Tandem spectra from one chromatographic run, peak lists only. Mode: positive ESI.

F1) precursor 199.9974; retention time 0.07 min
large [> 10 %] at m/z 120.9536 138.9544 140.9618 156.9666 158.9711 174.9745 176.9803 194.9918.
small [≤ 10 %] at m/z 134.9411 139.9610 150.9565 157.9638 168.9695 170.9621 175.9710.

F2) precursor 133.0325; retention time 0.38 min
large [> 10 %] at m/z 92.0263 119.0362.
small [≤ 10 %] at m/z 94.0415.

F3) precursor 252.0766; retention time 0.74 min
large [> 10 %] at m/z 84.9621 162.0803 183.0076 192.0519 198.9305 216.9399 219.0296 234.9520 235.9524.
small [≤ 10 %] at m/z 135.0637 136.0606 148.0601 150.0547 157.0116 161.9834 163.0796 164.9967 168.9254 188.0583 201.0179 236.9542 252.0790.

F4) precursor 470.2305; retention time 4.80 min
large [> 10 %] at m/z 158.1186 159.1195 287.1453 345.1442 346.1465 347.1567 468.3031.
small [≤ 10 %] at m/z 81.0716 109.0667 110.0725 116.0734 135.1186 137.0933 147.1191 157.1040 160.1228 161.1321 171.1192 173.1319 180.1025 201.1655 299.1484 325.1130 349.1696 412.2237 424.3339 431.1473 467.2565.

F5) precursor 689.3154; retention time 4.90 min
large [> 10 %] at m/z 147.1162 189.1655 491.2836 492.2917 509.2938 527.2496 527.3069 528.2540 545.2598 571.2391 589.2574 590.2576 607.2629 608.2635 625.2712 626.2737 627.2827 643.2861 644.2919 645.2825 659.2796 661.2960 662.3051 663.2935 666.2941 667.3087 684.3138.
small [≤ 10 %] at m/z 159.0957.

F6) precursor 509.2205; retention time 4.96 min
large [> 10 %] at m/z 411.2511 412.2565 429.2615.
small [≤ 10 %] at m/z 120.0819 161.1311 184.0746 353.2555 355.2656 371.2652 413.2641 430.2619 507.3192.

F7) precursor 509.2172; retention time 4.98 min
large [> 10 %] at m/z 411.2518 412.2559 429.2587.
small [≤ 10 %] at m/z 100.0759 132.0789 133.1011 173.1308 184.0735 355.2639 409.2454 413.2640 430.2650 431.2375 463.2382 481.2432 507.2406 507.3167.

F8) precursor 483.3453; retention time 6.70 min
large [> 10 %] at m/z 149.0971 481.3257 483.3435.
small [≤ 10 %] at m/z 163.1504 184.0742.

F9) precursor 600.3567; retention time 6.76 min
large [> 10 %] at m/z 577.3429 578.3470 595.3513.
small [≤ 10 %] at m/z 559.3342 560.3334 575.2893 579.3485 596.3555.

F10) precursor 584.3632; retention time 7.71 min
large [> 10 %] at m/z 561.3482 562.3496 579.3581.
small [≤ 10 %] at m/z 95.0884 135.1155 253.2155 261.2225 279.2315 280.2366 297.2439 495.2817 513.2854 531.2974 543.3379 544.3394 549.3156 559.2908 563.3540 564.3587 580.3590 581.3707.

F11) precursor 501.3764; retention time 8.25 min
large [> 10 %] at m/z 499.3390 501.3760.
small [≤ 10 %] at m/z 158.9679 372.2202 373.2167 374.2289 484.3069.

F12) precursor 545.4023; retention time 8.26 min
large [> 10 %] at m/z 545.4005.
small [≤ 10 %] at m/z 119.0877 543.3524 543.3846.

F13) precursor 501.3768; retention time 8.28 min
large [> 10 %] at m/z 499.3414 501.3770.
small [≤ 10 %] at m/z 158.9646 372.2171.

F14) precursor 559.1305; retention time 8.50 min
large [> 10 %] at m/z 223.0650 559.1318.
small [≤ 10 %] at m/z 225.0430 225.0631 227.0428 285.0110 287.0087 299.0603 301.0590 355.0757 357.0714 358.0728 373.0965.

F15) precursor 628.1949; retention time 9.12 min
large [> 10 %] at m/z 223.0647 224.0640 225.0427 281.0506 285.0101 286.0103 297.0824 299.0628 355.0701 356.0714 357.0679 359.0258 371.1003.
small [≤ 10 %] at m/z 73.0482 207.0294 226.0441 227.0428 266.9988 282.0530 287.0051 300.0600 301.0603 341.0166 360.0288 372.1097 373.0801 429.0845 625.0367.

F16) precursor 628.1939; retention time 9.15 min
large [> 10 %] at m/z 223.0637 225.0447 267.0020 281.0500 285.0083 299.0638 300.0634 301.0594 355.0700 356.0723 357.0669 359.0298 371.1012 429.0928.
small [≤ 10 %] at m/z 73.0475 149.0452 207.0325 224.0641 282.0501 286.0136 297.0862 341.0155 358.0700 360.0253 361.0273 372.1052 373.0929 430.0895.

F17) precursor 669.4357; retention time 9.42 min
large [> 10 %] at m/z 669.4332.
small [≤ 10 %] at m/z 87.0439 646.4382 647.4200.

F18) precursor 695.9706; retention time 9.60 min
large [> 10 %] at m/z 87.0452 203.1302 675.4519.

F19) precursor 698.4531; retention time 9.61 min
large [> 10 %] at m/z 87.0453 698.4530.
small [≤ 10 %] at m/z 203.1287 675.4492.

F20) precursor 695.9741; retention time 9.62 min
large [> 10 %] at m/z 87.0450 117.0926 203.1282 675.4366.

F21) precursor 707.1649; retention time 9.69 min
large [> 10 %] at m/z 357.0682 707.1697.
small [≤ 10 %] at m/z 149.0433 285.0104 287.0077 299.0591 301.0596 355.0692 356.0686 505.3358 705.4720.

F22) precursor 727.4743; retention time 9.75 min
large [> 10 %] at m/z 87.0455 727.4747.
small [≤ 10 %] at m/z 417.2429 704.9651 724.8228 725.1537 725.4970 725.8290.

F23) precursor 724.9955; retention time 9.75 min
large [> 10 %] at m/z 87.0463 203.1260 261.1688 704.4685 704.9670.

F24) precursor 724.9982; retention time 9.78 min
large [> 10 %] at m/z 87.0460 117.0923 203.1271.

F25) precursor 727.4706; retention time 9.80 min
large [> 10 %] at m/z 725.4952 727.4724.
small [≤ 10 %] at m/z 87.0449 203.1212 724.8132 725.1472 725.8230.

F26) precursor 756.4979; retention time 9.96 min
large [> 10 %] at m/z 87.0457 756.4973.
small [≤ 10 %] at m/z 81.0337 417.2372 754.0209.

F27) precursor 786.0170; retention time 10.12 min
large [> 10 %] at m/z 87.0446 786.0202.
small [≤ 10 %] at m/z 203.1290 261.1691 417.2554 762.5084 763.0170 783.5312.

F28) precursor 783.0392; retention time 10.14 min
large [> 10 %] at m/z 87.0441 200.1253 203.1291 763.0018.

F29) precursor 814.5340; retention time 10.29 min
large [> 10 %] at m/z 87.0448 814.5370.
small [≤ 10 %] at m/z 145.0858 203.1250 261.1712 359.2044 791.5404.

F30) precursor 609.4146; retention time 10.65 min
large [> 10 %] at m/z 609.4151.
small [≤ 10 %] at m/z 238.9014 409.2755 438.7925.

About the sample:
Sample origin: Mus musculus
Acquired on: maXis
Preparation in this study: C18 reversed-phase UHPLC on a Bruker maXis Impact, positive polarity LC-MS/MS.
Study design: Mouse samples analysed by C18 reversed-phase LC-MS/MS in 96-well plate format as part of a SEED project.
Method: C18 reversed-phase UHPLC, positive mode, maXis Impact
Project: SEED - select analysis files
Repository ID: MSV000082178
